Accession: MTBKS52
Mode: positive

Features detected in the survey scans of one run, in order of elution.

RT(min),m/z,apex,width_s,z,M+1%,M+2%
17.00,537.174,3.3e1,4,-,-,-
17.00,628.592,2.4e1,4,-,-,-
17.00,586.541,2.2e1,5,-,-,-
17.00,611.635,1.0e1,4,-,-,-
17.01,675.682,3.9e1,4,-,-,-
17.01,512.519,2.8e1,11,-,-,-
17.01,708.721,1.2e1,4,-,-,-
17.01,481.459,1.1e1,7,-,-,-
17.01,530.466,8.8e0,4,-,-,-
17.01,678.683,2.0e1,3,-,-,-
17.01,506.472,1.7e1,6,-,-,-
17.01,149.027,1.6e1,3,-,-,-
17.02,658.634,3.1e1,6,-,-,-
17.02,399.319,2.8e1,6,-,-,-
17.02,656.617,2.5e1,6,-,-,-
17.02,139.993,1.1e1,7,-,-,-
17.03,646.642,3.8e1,2,-,-,-
17.03,540.553,3.6e1,4,-,-,-
17.03,619.616,2.8e1,3,-,-,-
17.03,406.337,2.5e1,3,-,-,-
17.03,623.648,2.5e1,7,-,-,-
17.03,600.559,1.9e1,2,-,-,-
17.03,575.532,1.8e1,3,-,-,-
17.03,698.674,1.6e1,3,-,-,-
17.04,604.592,5.6e1,9,-,-,-
17.04,553.550,2.9e1,3,-,-,-
17.04,546.505,2.1e1,3,-,-,-
17.04,589.548,2.1e1,6,-,-,-
17.04,643.604,1.6e1,4,-,-,-
17.04,492.441,1.2e1,6,-,-,-
17.04,184.988,1.2e1,4,-,-,-
17.05,604.585,5.7e1,8,-,-,-
17.05,593.590,3.4e1,3,-,-,-
17.05,690.688,2.4e1,10,-,-,-
17.05,663.670,1.9e1,5,-,-,-
17.05,680.715,1.4e1,4,-,-,-
17.06,562.539,4.6e1,4,-,-,-
17.06,614.564,3.0e1,4,-,-,-
17.06,551.537,2.3e1,8,-,-,-
17.06,629.581,1.9e1,9,-,-,-
17.06,112.020,9.1e0,8,-,-,-
17.06,475.405,9.1e0,7,-,-,-
17.06,273.174,4.5e1,4,-,-,-
17.06,646.629,3.5e1,4,-,-,-
17.06,598.528,2.0e1,4,-,-,-
17.06,170.099,1.6e1,6,-,-,-
17.06,658.510,1.6e1,6,-,-,-
17.06,452.413,1.5e1,3,-,-,-
17.06,509.488,1.5e1,3,-,-,-
17.07,606.597,6.2e1,18,-,-,-
17.07,582.600,6.0e1,7,-,-,-
17.07,524.520,4.4e1,8,-,-,-
17.07,658.647,2.4e1,4,-,-,-
17.07,102.095,1.9e1,5,-,-,-
17.07,385.297,1.1e1,7,-,-,-
17.08,616.579,4.5e1,4,-,-,-
17.08,554.568,4.3e1,8,-,-,-
17.08,640.585,2.3e1,6,-,-,-
17.08,265.972,2.1e1,5,-,-,-
17.08,111.022,2.0e1,11,-,-,-
17.08,686.664,1.7e1,5,-,-,-
17.08,558.493,1.6e1,12,-,-,-
17.09,635.625,3.1e1,12,-,-,-
17.09,676.674,2.9e1,6,-,-,-
17.10,568.584,5.3e1,9,-,-,-
17.10,605.587,3.0e1,4,-,-,-
17.10,508.487,2.6e1,7,-,-,-
17.10,704.687,2.2e1,7,-,-,-
17.10,129.993,2.1e1,4,-,-,-
17.10,149.025,1.8e1,4,-,-,-
17.11,578.564,6.0e1,10,-,-,-
17.11,622.637,5.8e1,4,1,51,-
17.11,618.594,5.5e1,7,-,-,-
17.11,539.531,3.2e1,6,-,-,-
17.11,577.557,2.8e1,5,-,-,-
17.11,573.507,1.8e1,5,-,-,-
17.12,632.616,6.1e1,22,-,-,-
17.12,522.496,3.5e1,8,-,-,-
17.12,619.457,1.8e1,5,-,-,-
17.12,467.436,1.2e1,3,-,-,-
17.12,566.573,6.1e1,13,-,-,-
17.12,646.636,5.1e1,5,-,-,-
17.12,708.516,4.5e1,5,1,59,-
17.12,562.530,4.2e1,15,-,-,-
17.12,619.603,3.9e1,9,-,-,-
17.12,694.488,3.4e1,6,-,-,-
17.12,141.967,3.4e1,3,-,-,-
17.12,519.478,8.1e0,4,-,-,-
17.12,734.746,8.1e0,5,-,-,-
17.13,628.578,3.4e1,4,-,-,-
17.13,531.379,3.1e1,5,-,-,-
17.13,742.512,2.3e1,5,-,-,-
17.13,586.525,2.2e1,4,-,-,-
17.13,631.614,2.2e1,5,-,-,-
17.13,507.473,1.4e1,8,-,-,-
17.13,488.406,1.3e1,6,-,-,-
17.14,550.534,5.9e1,11,1,40,-
17.14,588.553,3.6e1,6,-,-,-
17.14,609.622,3.2e1,6,-,-,-
17.14,170.107,1.5e1,3,-,-,-
17.14,500.534,1.2e1,6,-,-,-
17.15,552.551,6.2e1,12,-,-,-
17.15,273.171,5.0e1,7,-,-,-
17.15,538.535,4.6e1,10,1,52,-
17.15,648.645,4.1e1,4,-,-,-
17.15,567.583,3.2e1,8,-,-,-
17.15,674.646,2.9e1,6,-,-,-
17.15,532.486,2.5e1,6,-,-,-
17.15,484.485,2.3e1,5,-,-,-
17.15,158.973,1.6e1,2,-,-,-
17.15,414.273,1.2e1,2,-,-,-
17.15,748.779,1.1e1,4,-,-,-
17.16,712.240,3.2e1,8,-,-,-
17.16,522.511,3.1e1,3,-,-,-
17.16,510.507,2.9e1,5,-,-,-
17.16,549.525,2.0e1,7,-,-,-
17.16,598.512,2.0e1,7,-,-,-
17.16,691.165,1.7e1,7,-,-,-
17.17,620.613,6.2e1,11,-,-,-
17.17,182.196,4.6e1,22,-,-,-
17.17,520.492,3.6e1,4,-,-,-
17.17,698.665,2.3e1,5,-,-,-
17.17,171.154,1.0e1,4,-,-,-
17.17,419.314,3.6e1,8,-,-,-
17.17,441.303,3.2e1,6,-,-,-
17.17,583.612,3.1e1,3,-,-,-
17.17,572.526,2.8e1,11,-,-,-
17.17,713.233,2.8e1,2,-,-,-
17.17,508.495,2.7e1,5,-,-,-
17.17,716.702,2.5e1,8,-,-,-
17.17,689.670,2.2e1,3,-,-,-
17.17,129.993,2.2e1,5,-,-,-
17.17,511.495,2.1e1,6,-,-,-
17.18,554.565,4.8e1,13,1,47,-
17.18,607.599,4.8e1,8,-,-,-
17.18,548.514,3.4e1,5,-,-,-
17.18,534.513,3.1e1,8,-,-,-
17.18,611.649,1.8e1,5,-,-,-
17.18,541.567,1.6e1,5,-,-,-
17.18,612.647,1.4e1,3,-,-,-
17.18,703.711,1.2e1,5,-,-,-
17.19,596.615,5.7e1,5,-,-,-
17.19,578.573,5.7e1,17,-,-,-
17.19,636.641,5.1e1,11,1,52,-
17.19,602.569,4.3e1,23,-,-,-
17.19,413.278,4.1e1,8,-,-,-
17.19,676.679,3.4e1,4,-,-,-
17.19,560.528,3.1e1,19,-,-,-
17.19,642.601,2.6e1,8,-,-,-
17.19,704.709,2.5e1,6,-,-,-
17.19,102.095,1.7e1,4,-,-,-
17.19,147.938,1.5e1,6,-,-,-
17.19,304.983,1.4e1,4,-,-,-
17.19,481.460,1.4e1,6,-,-,-
17.19,257.137,1.0e1,6,-,-,-
17.19,476.422,9.9e0,11,-,-,-
17.20,604.580,6.1e1,10,-,-,-
17.20,606.605,6.1e1,14,-,-,-
17.20,644.605,4.7e1,10,-,-,-
17.20,536.517,3.7e1,6,-,-,-
17.20,656.617,3.4e1,4,-,-,-
17.20,692.699,3.2e1,9,-,-,-
17.20,565.556,3.1e1,7,-,-,-
17.20,532.492,2.3e1,3,-,-,-
17.20,480.463,1.9e1,3,-,-,-
17.20,1004.247,1.9e1,8,-,-,-
17.20,527.557,1.9e1,8,-,-,-
17.20,536.167,1.6e1,3,-,-,-
17.20,378.344,9.1e0,6,-,-,-
17.21,608.623,5.8e1,4,-,-,-
17.21,618.602,5.4e1,12,-,-,-
17.21,576.556,4.9e1,15,-,-,-
17.21,419.322,3.3e1,5,-,-,-
17.21,617.587,2.8e1,8,-,-,-
17.21,421.338,1.9e1,5,-,-,-
17.21,408.369,1.3e1,4,-,-,-
17.22,273.176,4.7e1,11,-,-,-
17.22,575.427,3.4e1,3,-,-,-
17.22,659.629,2.8e1,5,-,-,-
17.22,645.620,2.5e1,12,-,-,-
17.22,598.625,1.7e1,4,-,-,-
17.22,479.443,1.3e1,9,-,-,-
17.22,1000.303,9.6e0,4,-,-,-
17.23,606.593,5.8e1,4,-,-,-
17.23,630.595,4.4e1,10,-,-,-
17.23,524.523,4.3e1,12,-,-,-
17.23,621.626,4.1e1,16,-,-,-
17.23,591.561,2.8e1,6,-,-,-
17.23,124.095,1.3e1,4,-,-,-
17.23,173.088,9.1e0,5,-,-,-
17.23,570.462,3.4e1,6,-,-,-
17.23,158.969,2.0e1,8,-,-,-
17.23,518.477,1.9e1,3,-,-,-
17.23,497.493,1.4e1,5,-,-,-
17.23,629.562,1.2e1,4,-,-,-
17.24,443.343,5.6e1,5,-,-,-
17.24,487.374,4.5e1,9,-,-,-
17.24,339.349,4.0e1,14,-,-,-
17.24,649.640,2.7e1,18,-,-,-
17.24,563.528,2.1e1,2,-,-,-
17.24,408.379,1.7e1,4,-,-,-
17.24,505.451,1.7e1,4,-,-,-
17.24,720.716,1.5e1,4,-,-,-
17.24,236.980,1.1e1,3,-,-,-
17.25,622.627,5.7e1,9,-,-,-
17.25,534.498,3.4e1,5,-,-,-
17.25,526.429,3.0e1,4,-,-,-
17.25,575.413,3.0e1,6,-,-,-
17.25,111.023,1.7e1,4,-,-,-
17.25,464.420,1.6e1,4,-,-,-
17.25,400.316,1.6e1,6,-,-,-
17.26,595.600,4.0e1,4,-,-,-
17.26,586.536,2.1e1,3,-,-,-
17.26,549.531,1.9e1,3,-,-,-
17.26,182.976,1.6e1,3,-,-,-
17.27,550.544,5.4e1,5,-,-,-
17.27,482.415,3.6e1,3,-,-,-
17.27,532.487,2.7e1,6,-,-,-
17.27,718.722,2.2e1,9,-,-,-
17.27,229.148,2.1e1,8,-,-,-
17.27,561.527,2.0e1,5,-,-,-
17.27,621.436,1.4e1,4,-,-,-
17.28,562.540,4.2e1,3,-,-,-
17.28,391.296,2.6e1,6,-,-,-
17.28,603.570,2.3e1,4,-,-,-
17.28,714.707,1.9e1,9,2,83,-
17.28,673.624,1.8e1,6,-,-,-
17.28,393.304,1.6e1,5,-,-,-
17.28,525.542,1.2e1,4,-,-,-
17.28,443.337,5.1e1,5,-,-,-
17.28,568.586,4.8e1,6,-,-,-
17.28,540.552,3.7e1,9,-,-,-
17.28,678.690,3.0e1,5,-,-,-
17.28,688.677,2.9e1,10,-,-,-
17.28,764.538,1.7e1,4,-,-,-
17.29,646.628,5.0e1,23,-,-,-
17.29,621.614,3.2e1,6,-,-,-
17.29,600.545,2.8e1,8,-,-,-
17.29,649.654,2.3e1,5,-,-,-
17.29,498.506,2.2e1,8,-,-,-
17.30,576.556,6.1e1,4,-,-,-
17.30,596.614,5.0e1,5,1,47,-
17.30,610.623,4.6e1,6,-,-,-
17.30,666.661,3.3e1,4,-,-,-
17.30,526.436,2.9e1,6,-,-,-
17.30,430.919,8.1e0,5,-,-,-
17.31,609.624,3.5e1,16,-,-,-
17.31,690.690,2.9e1,9,-,-,-
17.31,716.715,1.9e1,4,-,-,-
17.31,421.364,1.6e1,3,-,-,-
17.31,685.635,1.6e1,4,-,-,-
17.32,399.315,5.4e1,14,-,-,-
17.32,549.516,2.1e1,3,-,-,-
17.32,124.091,1.2e1,14,-,-,-
17.32,149.033,1.2e1,5,-,-,-
17.33,443.345,5.0e1,8,-,-,-
17.33,668.616,2.3e1,3,-,-,-
17.33,584.629,1.3e1,4,-,-,-
17.33,147.936,1.0e1,6,-,-,-
17.34,103.961,4.1e1,15,-,-,-
17.34,355.282,3.7e1,4,-,-,-
17.34,607.596,3.4e1,12,-,-,-
17.34,496.481,3.3e1,8,-,-,-
17.34,551.542,3.0e1,6,-,-,-
17.34,589.554,2.7e1,8,-,-,-
17.34,651.667,2.5e1,17,-,-,-
17.34,675.668,2.4e1,5,-,-,-
17.34,215.132,2.0e1,3,-,-,-
17.34,621.454,2.0e1,5,-,-,-
17.34,696.645,1.5e1,6,-,-,-
17.34,466.434,2.0e1,10,-,-,-
17.34,575.543,2.0e1,10,-,-,-
17.34,728.700,1.2e1,4,-,-,-
17.35,634.641,5.4e1,9,-,-,-
17.35,670.622,2.9e1,11,-,-,-
17.35,698.654,2.1e1,3,-,-,-
17.35,170.099,1.6e1,9,-,-,-
17.35,554.450,1.2e1,5,-,-,-
17.35,715.223,1.0e1,4,-,-,-
17.36,592.591,5.8e1,4,-,-,-
17.36,595.592,3.6e1,9,-,-,-
17.36,605.579,3.4e1,7,-,-,-
17.36,586.542,2.5e1,5,-,-,-
17.36,702.689,2.3e1,8,-,-,-
17.36,422.387,1.1e1,3,-,-,-
17.37,538.537,4.8e1,9,-,-,-
17.37,550.530,4.7e1,5,-,-,-
17.37,638.644,4.0e1,5,-,-,-
17.37,666.679,3.2e1,5,-,-,-
17.37,141.965,2.8e1,7,-,-,-
17.38,580.578,5.7e1,5,-,-,-
17.38,610.631,4.5e1,4,-,-,-
17.38,562.540,4.5e1,10,-,-,-
17.38,648.646,4.2e1,4,-,-,-
17.38,621.626,3.3e1,4,-,-,-
17.38,556.592,2.0e1,6,-,-,-
17.38,484.482,1.8e1,4,-,-,-
17.38,528.549,1.4e1,3,-,-,-
17.38,705.702,1.2e1,6,-,-,-
17.38,301.160,1.1e1,4,-,-,-
17.39,636.647,4.9e1,11,-,-,-
17.39,565.558,3.4e1,4,-,-,-
17.39,520.494,3.1e1,7,-,-,-
17.39,628.599,2.6e1,3,-,-,-
17.39,687.670,1.6e1,6,-,-,-
17.39,486.511,1.3e1,3,-,-,-
17.39,618.594,5.6e1,13,-,-,-
17.39,536.525,4.1e1,15,-,-,-
17.39,226.958,2.9e1,22,-,-,-
17.39,656.620,2.2e1,4,-,-,-
17.39,651.660,2.0e1,4,-,-,-
17.39,492.456,2.0e1,5,-,-,-
17.39,572.511,1.7e1,6,-,-,-
17.39,509.498,1.4e1,5,-,-,-
17.39,547.493,1.3e1,4,-,-,-
17.39,668.711,1.3e1,4,-,-,-
17.39,331.219,1.2e1,4,-,-,-
17.40,554.575,4.8e1,6,-,-,-
17.40,644.609,3.3e1,7,-,-,-
17.40,633.617,3.0e1,3,-,-,-
17.40,570.473,2.7e1,6,-,-,-
17.40,468.458,1.3e1,6,-,-,-
17.41,576.552,5.1e1,7,-,-,-
17.41,574.539,4.2e1,13,-,-,-
17.41,391.285,1.8e1,4,-,-,-
17.41,703.675,1.3e1,4,-,-,-
17.41,419.334,1.1e1,5,-,-,-
17.42,548.521,3.9e1,14,-,-,-
17.42,560.518,2.8e1,5,-,-,-
17.42,569.589,2.1e1,4,-,-,-
17.42,102.095,1.9e1,13,-,-,-
17.42,585.532,1.4e1,6,-,-,-
17.42,657.613,1.2e1,5,-,-,-
17.43,662.660,4.7e1,12,1,57,-
17.43,660.647,4.6e1,6,-,-,-
17.43,621.602,3.7e1,4,-,-,-
17.43,637.654,2.9e1,10,-,-,-
17.43,748.770,1.0e1,3,-,-,-
17.44,265.968,3.9e1,6,-,-,-
17.44,522.503,3.6e1,17,-,-,-
17.44,619.591,3.4e1,5,-,-,-
17.44,567.567,3.1e1,4,-,-,-
17.44,534.506,2.9e1,6,-,-,-
17.44,633.628,2.8e1,10,-,-,-
17.44,391.297,1.7e1,6,-,-,-
17.45,596.619,4.9e1,5,-,-,-
17.45,650.651,4.1e1,5,-,-,-
17.45,487.364,2.5e1,4,-,-,-
17.45,682.651,1.9e1,4,-,-,-
17.45,589.555,1.8e1,4,-,-,-
17.45,480.461,1.8e1,7,-,-,-
17.45,671.631,1.5e1,4,-,-,-
17.45,578.564,5.5e1,9,-,-,-
17.45,540.557,4.3e1,7,-,-,-
17.45,610.626,4.2e1,8,-,-,-
17.45,638.663,3.5e1,10,-,-,-
17.45,548.530,3.5e1,5,-,-,-
17.45,489.441,1.0e1,4,-,-,-
17.46,526.535,4.3e1,10,-,-,-
17.46,674.660,3.5e1,9,-,-,-
17.46,536.518,3.3e1,4,-,-,-
17.46,593.590,3.2e1,4,-,-,-
17.46,158.970,2.4e1,10,-,-,-
17.46,355.283,2.1e1,2,-,-,-
17.46,640.591,2.0e1,4,-,-,-
17.46,586.549,2.0e1,3,-,-,-
17.47,508.492,3.2e1,6,-,-,-
17.47,520.502,2.1e1,5,-,-,-
17.47,549.522,2.0e1,8,-,-,-
17.48,273.174,4.9e1,6,-,-,-
17.48,648.649,4.6e1,5,-,-,-
17.48,590.575,4.4e1,4,-,-,-
17.48,646.637,3.9e1,8,-,-,-
17.48,553.564,3.4e1,7,-,-,-
17.48,625.662,1.7e1,8,-,-,-
17.48,157.090,9.1e0,5,-,-,-
17.49,634.629,6.1e1,13,1,50,-
17.49,568.587,4.6e1,6,-,-,-
17.49,631.590,2.2e1,11,-,-,-
17.49,419.322,1.3e1,5,-,-,-
17.50,588.553,3.9e1,7,-,-,-
17.50,576.543,3.4e1,3,-,-,-
17.50,570.482,2.7e1,6,-,-,-
17.50,709.713,1.1e1,5,-,-,-
17.50,511.526,1.1e1,4,-,-,-
17.50,184.997,1.0e1,4,-,-,-
17.51,552.545,5.4e1,6,-,-,-
17.51,616.576,3.7e1,5,-,-,-
17.51,584.606,2.6e1,3,-,-,-
17.51,508.481,2.5e1,7,-,-,-
17.51,645.613,2.1e1,4,-,-,-
17.51,539.548,2.0e1,4,-,-,-
17.51,728.726,1.7e1,4,-,-,-
17.52,576.555,5.2e1,5,-,-,-
17.52,554.557,3.6e1,4,-,-,-
17.52,672.648,2.7e1,6,-,-,-
17.52,551.532,2.6e1,8,-,-,-
17.52,518.478,2.0e1,4,-,-,-
17.52,556.586,1.7e1,5,-,-,-
17.52,719.745,1.4e1,3,-,-,-
